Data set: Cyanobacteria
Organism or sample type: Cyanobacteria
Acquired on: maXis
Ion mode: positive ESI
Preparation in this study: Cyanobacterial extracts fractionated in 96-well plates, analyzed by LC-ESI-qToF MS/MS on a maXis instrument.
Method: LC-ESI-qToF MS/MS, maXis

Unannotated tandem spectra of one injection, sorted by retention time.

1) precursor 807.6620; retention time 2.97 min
|mz|Relative (%)|
|:-:|:-:|
|466.175|82|
|547.381|65|
|690.364|95|
|735.372|68|
|736.390|100|
|737.379|56|
|804.453|56|
|804.540|62|
|805.560|95|

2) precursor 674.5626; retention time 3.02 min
|mz|Relative (%)|
|:-:|:-:|
|100.112|34|
|120.080|13|
|130.086|17|
|131.085|6|
|132.103|11|
|146.116|7|
|177.102|9|
|210.148|10|
|228.158|54|
|229.158|6|
|234.152|6|
|242.176|6|
|268.174|6|
|277.153|7|
|285.184|7|
|313.248|100|
|314.252|14|
|341.243|19|
|342.243|9|
|370.268|11|
|398.265|83|
|399.268|17|
|517.336|20|
|518.340|15|
|519.340|10|
|545.332|54|
|546.333|21|
|547.340|6|

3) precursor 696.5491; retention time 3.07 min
|mz|Relative (%)|
|:-:|:-:|
|171.026|12|
|205.081|13|
|354.175|12|
|393.247|19|
|400.147|15|
|400.252|29|
|411.259|12|
|427.240|14|
|473.758|13|
|475.210|12|
|479.227|56|
|523.251|38|
|530.262|14|
|539.315|26|
|565.296|14|
|569.291|26|
|583.309|100|
|584.313|14|
|585.303|12|
|587.322|12|
|673.376|16|
|691.451|18|
|692.461|23|
|693.420|12|
|693.471|23|
|694.339|18|
|694.466|23|
|694.506|14|

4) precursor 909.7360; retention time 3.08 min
|mz|Relative (%)|
|:-:|:-:|
|134.096|48|
|140.105|11|
|261.158|11|
|264.129|10|
|279.171|17|
|280.177|15|
|287.177|12|
|301.189|77|
|319.199|10|
|335.194|12|
|349.211|14|
|363.191|24|
|400.263|14|
|496.282|100|
|497.280|34|
|498.281|15|
|524.273|68|
|525.280|10|
|595.350|14|
|596.361|11|
|623.339|11|
|663.375|14|
|710.409|11|
|745.438|10|
|762.439|35|
|763.444|21|
|780.456|51|
|781.459|28|

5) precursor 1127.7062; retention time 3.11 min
|mz|Relative (%)|
|:-:|:-:|
|181.130|38|
|209.128|100|
|227.999|32|
|229.996|14|
|246.115|69|
|247.119|18|
|250.114|23|
|264.169|12|
|268.126|24|
|292.166|22|
|347.160|30|
|354.050|14|
|389.088|16|
|444.131|11|
|464.117|98|
|465.117|32|
|466.115|73|
|467.118|28|
|495.228|14|
|513.231|29|
|547.150|12|
|864.326|15|
|899.315|18|
|1107.447|69|
|1108.440|46|
|1109.440|58|
|1110.437|36|
|1111.447|32|

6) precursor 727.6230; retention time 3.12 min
|mz|Relative (%)|
|:-:|:-:|
|100.111|40|
|114.125|34|
|121.102|24|
|159.115|23|
|192.098|24|
|211.120|29|
|219.090|22|
|320.184|21|
|330.221|23|
|381.143|23|
|400.755|25|
|401.266|25|
|424.279|29|
|430.273|22|
|444.263|24|
|469.358|21|
|491.845|21|
|515.310|30|
|577.295|23|
|593.382|100|
|633.123|23|
|642.365|23|
|645.799|23|
|664.379|21|
|695.505|21|
|724.452|22|
|725.454|23|
|725.751|25|

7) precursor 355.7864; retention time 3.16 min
|mz|Relative (%)|
|:-:|:-:|
|100.113|66|
|117.071|67|
|130.084|41|
|138.091|53|
|139.093|35|
|146.116|34|
|170.115|100|
|171.121|24|
|185.167|46|
|188.106|28|
|188.127|36|
|213.156|46|
|228.085|24|
|234.108|23|
|256.177|27|
|267.176|36|
|270.121|25|
|286.202|42|
|296.179|31|
|301.142|38|
|304.230|24|
|309.142|41|
|322.146|29|
|328.222|73|
|328.725|63|
|329.227|41|
|337.234|28|

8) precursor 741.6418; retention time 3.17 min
|mz|Relative (%)|
|:-:|:-:|
|57.063|37|
|114.128|53|
|140.106|37|
|170.118|80|
|177.089|44|
|185.165|30|
|187.076|31|
|188.131|31|
|199.179|31|
|278.174|32|
|326.141|34|
|333.212|31|
|355.288|36|
|363.292|38|
|364.217|52|
|469.195|34|
|472.267|78|
|518.157|34|
|570.702|34|
|590.036|36|
|607.400|100|
|608.403|35|
|646.827|36|
|654.614|34|
|705.474|36|
|715.463|59|
|737.216|42|
|739.386|35|

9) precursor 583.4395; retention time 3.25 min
|mz|Relative (%)|
|:-:|:-:|
|139.041|12|
|152.066|11|
|197.092|11|
|207.108|18|
|208.083|13|
|222.144|16|
|224.138|12|
|275.132|12|
|299.137|15|
|300.136|24|
|301.141|14|
|309.115|17|
|312.141|11|
|322.151|16|
|356.159|54|
|357.159|17|
|366.142|16|
|426.235|100|
|427.237|30|
|454.246|14|
|469.240|16|
|470.253|15|
|474.236|12|
|479.233|35|
|480.232|30|
|481.227|12|
|497.242|12|
|581.287|12|

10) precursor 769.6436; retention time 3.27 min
|mz|Relative (%)|
|:-:|:-:|
|100.109|10|
|172.138|6|
|188.053|13|
|189.058|8|
|205.074|10|
|393.893|9|
|424.283|17|
|425.287|8|
|471.240|6|
|482.240|8|
|496.265|9|
|527.291|8|
|546.207|7|
|561.361|8|
|575.376|7|
|592.885|8|
|593.387|100|
|593.477|6|
|594.389|43|
|595.394|6|
|653.819|7|
|678.440|7|
|709.444|17|
|710.446|12|
|711.466|9|
|735.368|8|
|739.451|7|
|767.486|13|

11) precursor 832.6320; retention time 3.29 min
|mz|Relative (%)|
|:-:|:-:|
|143.086|13|
|157.060|22|
|194.125|12|
|223.105|13|
|237.144|12|
|281.863|11|
|291.169|12|
|294.881|24|
|306.878|12|
|313.153|24|
|314.173|12|
|332.220|11|
|378.746|13|
|426.246|12|
|426.661|12|
|436.924|12|
|452.250|30|
|454.252|11|
|500.275|100|
|501.276|56|
|502.279|23|
|543.165|13|
|553.196|15|
|585.119|12|
|733.082|12|
|741.121|12|
|806.781|17|
|814.431|30|

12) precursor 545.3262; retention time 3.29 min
|mz|Relative (%)|
|:-:|:-:|
|224.102|23|
|227.999|58|
|230.000|100|
|261.108|25|
|279.073|24|
|294.128|24|
|303.133|29|
|315.150|54|
|328.154|25|
|335.664|30|
|337.163|40|
|337.662|26|
|338.157|41|
|352.053|36|
|353.054|24|
|354.053|75|
|360.168|23|
|403.171|23|
|410.129|24|
|430.172|30|
|431.161|28|
|439.189|27|
|443.186|35|
|456.215|24|
|468.268|31|
|522.186|24|
|536.200|23|
|537.208|23|

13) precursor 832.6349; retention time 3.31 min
|mz|Relative (%)|
|:-:|:-:|
|105.944|3|
|157.063|3|
|213.160|4|
|282.892|3|
|294.877|3|
|296.876|5|
|313.151|14|
|314.153|4|
|424.700|3|
|452.250|6|
|470.262|4|
|493.949|3|
|500.272|100|
|501.275|28|
|502.275|10|
|545.209|3|
|569.331|3|
|570.326|5|
|650.702|3|
|732.395|3|
|742.393|3|
|760.379|4|
|769.460|2|
|814.427|10|
|815.455|3|
|815.547|2|
|826.243|3|
|829.977|3|

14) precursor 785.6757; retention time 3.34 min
|mz|Relative (%)|
|:-:|:-:|
|100.111|5|
|114.126|3|
|134.096|11|
|135.096|4|
|154.122|14|
|170.115|4|
|185.165|5|
|188.052|16|
|189.055|5|
|205.081|10|
|219.095|6|
|232.169|5|
|260.164|3|
|496.260|10|
|497.266|5|
|510.278|3|
|545.199|3|
|559.333|8|
|573.345|4|
|607.403|28|
|608.407|15|
|609.406|6|
|721.443|4|
|723.465|8|
|753.474|13|
|754.475|4|
|755.474|4|
|783.487|100|

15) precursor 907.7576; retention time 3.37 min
|mz|Relative (%)|
|:-:|:-:|
|134.094|26|
|216.877|15|
|253.077|13|
|255.005|13|
|286.188|13|
|301.189|77|
|302.193|22|
|333.216|42|
|361.211|100|
|432.286|60|
|433.287|17|
|460.277|61|
|461.294|20|
|494.302|14|
|522.296|26|
|523.294|17|
|571.400|16|
|591.223|14|
|599.382|18|
|621.368|46|
|623.391|13|
|679.226|13|
|732.454|17|
|742.457|16|
|760.461|59|
|761.310|13|
|761.466|21|
|778.483|38|

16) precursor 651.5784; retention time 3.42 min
|mz|Relative (%)|
|:-:|:-:|
|170.105|72|
|180.102|73|
|220.106|80|
|267.168|75|
|268.122|72|
|293.052|84|
|299.126|95|
|320.952|88|
|339.927|72|
|354.117|72|
|356.281|83|
|357.186|84|
|379.174|81|
|411.199|81|
|468.813|77|
|481.767|95|
|502.247|77|
|525.851|81|
|531.194|100|
|539.625|84|
|552.856|97|
|556.690|80|
|587.637|72|
|589.032|75|
|603.175|77|
|618.109|95|
|637.760|73|
|649.349|86|

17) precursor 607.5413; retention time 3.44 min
|mz|Relative (%)|
|:-:|:-:|
|175.114|58|
|212.074|63|
|249.091|55|
|262.127|58|
|272.115|53|
|280.144|51|
|291.008|54|
|316.218|72|
|336.159|56|
|342.084|63|
|370.218|55|
|383.187|60|
|384.189|77|
|385.181|76|
|393.210|100|
|412.220|55|
|458.278|69|
|476.162|54|
|476.271|63|
|483.236|58|
|516.235|64|
|528.203|67|
|534.216|55|
|540.957|54|
|562.004|56|
|562.735|63|
|605.817|55|
|607.542|62|

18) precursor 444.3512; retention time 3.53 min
|mz|Relative (%)|
|:-:|:-:|
|160.085|16|
|205.106|15|
|227.044|18|
|238.210|15|
|239.149|17|
|241.151|21|
|255.169|24|
|261.129|100|
|262.137|24|
|264.969|18|
|267.144|17|
|269.116|17|
|289.123|18|
|303.263|17|
|314.041|20|
|320.121|18|
|324.738|17|
|335.206|16|
|351.193|15|
|364.173|17|
|393.256|25|
|393.759|22|
|407.280|15|
|410.253|16|
|427.118|16|
|427.211|15|
|429.255|19|
|430.237|20|

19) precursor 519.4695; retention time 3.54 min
|mz|Relative (%)|
|:-:|:-:|
|118.065|69|
|134.119|55|
|148.113|49|
|153.140|54|
|159.117|57|
|163.111|51|
|180.134|64|
|253.155|51|
|256.207|53|
|256.254|57|
|272.203|80|
|277.173|63|
|308.165|67|
|309.978|69|
|333.158|70|
|335.093|52|
|355.128|53|
|375.244|100|
|386.731|52|
|391.221|55|
|392.241|58|
|432.841|59|
|441.286|54|
|497.773|69|
|506.249|52|
|507.481|70|
|516.744|51|
|517.676|59|

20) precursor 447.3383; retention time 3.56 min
|mz|Relative (%)|
|:-:|:-:|
|170.110|6|
|177.097|6|
|203.117|6|
|229.260|6|
|253.212|6|
|261.130|100|
|262.134|14|
|304.095|6|
|306.143|7|
|310.935|6|
|333.187|6|
|340.227|6|
|349.163|6|
|366.159|6|
|371.955|6|
|378.263|6|
|385.132|6|
|391.198|6|
|393.264|7|
|393.954|6|
|399.246|9|
|400.259|6|
|403.194|6|
|405.198|8|
|415.198|6|
|418.843|7|
|440.785|6|
|445.275|7|

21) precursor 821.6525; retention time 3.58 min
|mz|Relative (%)|
|:-:|:-:|
|98.124|11|
|142.085|44|
|143.091|12|
|168.099|11|
|196.129|15|
|208.935|10|
|304.147|14|
|340.258|29|
|393.227|11|
|413.812|10|
|426.000|13|
|453.342|68|
|454.348|26|
|509.271|11|
|545.180|12|
|549.283|13|
|566.428|100|
|567.430|48|
|568.429|17|
|677.409|11|
|678.387|14|
|695.393|17|
|752.104|10|
|804.444|11|
|818.417|12|
|818.575|17|
|819.451|15|
|819.585|12|

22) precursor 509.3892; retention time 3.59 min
|mz|Relative (%)|
|:-:|:-:|
|137.134|59|
|139.075|48|
|140.140|51|
|149.060|47|
|162.978|53|
|172.124|58|
|173.071|53|
|173.147|53|
|184.008|62|
|196.105|51|
|197.090|54|
|207.089|65|
|254.061|49|
|269.089|68|
|284.093|57|
|331.935|71|
|352.220|51|
|379.126|47|
|381.241|58|
|383.739|67|
|405.162|56|
|417.748|89|
|423.768|48|
|431.352|51|
|442.746|58|
|446.889|47|
|499.515|53|
|507.276|100|

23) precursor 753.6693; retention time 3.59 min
|mz|Relative (%)|
|:-:|:-:|
|137.057|56|
|145.097|59|
|147.079|74|
|173.128|67|
|224.083|84|
|224.932|56|
|252.209|57|
|258.134|73|
|273.175|64|
|299.198|57|
|335.224|57|
|346.655|63|
|355.229|66|
|361.070|71|
|373.233|59|
|393.211|70|
|397.154|76|
|437.234|100|
|461.225|86|
|543.272|60|
|579.190|67|
|639.468|60|
|673.597|64|
|681.860|70|
|696.403|63|
|708.300|63|
|747.527|80|
|751.319|59|

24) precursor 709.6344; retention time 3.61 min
|mz|Relative (%)|
|:-:|:-:|
|95.098|98|
|126.134|69|
|149.116|97|
|201.122|69|
|217.075|88|
|220.171|73|
|232.182|73|
|276.243|70|
|286.180|72|
|322.132|83|
|346.199|69|
|371.186|73|
|430.278|77|
|454.234|75|
|479.214|78|
|493.131|72|
|499.141|83|
|519.276|100|
|524.905|77|
|527.219|80|
|591.675|69|
|609.258|78|
|636.718|80|
|638.804|78|
|682.535|73|
|706.271|73|
|707.349|88|
|707.478|75|

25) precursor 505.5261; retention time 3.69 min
|mz|Relative (%)|
|:-:|:-:|
|91.055|23|
|93.068|27|
|109.067|23|
|109.105|27|
|158.115|25|
|173.097|25|
|187.150|23|
|189.118|24|
|195.062|25|
|201.122|25|
|204.182|22|
|265.148|23|
|266.199|30|
|284.996|22|
|306.188|25|
|310.230|35|
|321.051|23|
|336.701|22|
|427.739|24|
|433.367|61|
|434.367|44|
|451.375|100|
|452.382|29|
|452.738|25|
|459.018|24|
|469.385|42|
|471.210|25|
|502.300|31|

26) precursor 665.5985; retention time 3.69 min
|mz|Relative (%)|
|:-:|:-:|
|135.077|59|
|149.097|60|
|164.040|63|
|175.040|68|
|187.101|59|
|190.099|69|
|200.099|63|
|231.159|67|
|257.026|69|
|261.074|60|
|265.002|60|
|283.148|62|
|306.163|60|
|327.073|62|
|337.078|65|
|340.264|60|
|371.087|67|
|377.218|100|
|381.198|65|
|425.749|64|
|445.220|59|
|457.225|62|
|493.808|63|
|528.371|60|
|561.884|67|
|571.115|72|
|585.348|71|
|603.388|62|

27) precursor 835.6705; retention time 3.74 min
|mz|Relative (%)|
|:-:|:-:|
|108.080|67|
|140.826|69|
|148.106|54|
|186.147|53|
|188.055|79|
|205.146|53|
|207.161|59|
|237.158|100|
|262.187|56|
|270.203|53|
|280.182|59|
|296.882|55|
|322.189|67|
|344.135|55|
|351.252|64|
|355.205|73|
|464.232|62|
|496.266|58|
|500.707|53|
|551.044|53|
|582.317|62|
|602.292|61|
|664.316|58|
|705.315|72|
|714.769|64|
|758.401|54|
|807.497|88|
|832.440|55|

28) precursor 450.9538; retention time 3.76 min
|mz|Relative (%)|
|:-:|:-:|
|79.019|19|
|142.023|19|
|144.033|37|
|189.156|25|
|207.121|22|
|208.139|20|
|239.127|26|
|257.142|32|
|270.239|53|
|275.150|25|
|288.252|24|
|307.229|76|
|307.727|42|
|308.182|23|
|310.229|24|
|311.232|27|
|316.732|22|
|317.234|20|
|326.198|55|
|332.663|22|
|372.205|100|
|373.203|36|
|377.145|21|
|388.207|26|
|390.215|44|
|391.227|38|
|428.290|19|
|449.258|23|

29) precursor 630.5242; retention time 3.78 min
|mz|Relative (%)|
|:-:|:-:|
|115.083|6|
|222.111|6|
|227.206|6|
|248.142|6|
|271.240|6|
|300.124|5|
|305.168|6|
|310.234|25|
|311.234|8|
|318.148|6|
|333.176|6|
|339.265|6|
|343.130|100|
|343.184|6|
|343.269|6|
|344.133|32|
|344.210|6|
|345.132|18|
|346.126|6|
|361.136|6|
|428.212|8|
|475.231|5|
|544.167|6|
|565.815|8|
|585.268|6|
|611.484|7|
|628.398|6|
|629.020|9|

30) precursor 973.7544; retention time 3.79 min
|mz|Relative (%)|
|:-:|:-:|
|97.068|76|
|164.113|76|
|177.089|59|
|266.029|56|
|288.248|67|
|301.189|85|
|310.232|100|
|446.308|55|
|469.216|68|
|482.262|64|
|515.260|56|
|531.751|76|
|538.758|54|
|555.346|54|
|567.439|64|
|569.902|55|
|641.359|81|
|642.356|79|
|656.394|55|
|684.355|55|
|692.359|82|
|697.242|59|
|742.382|59|
|797.435|58|
|814.433|76|
|819.489|56|
|846.916|56|
|970.493|71|
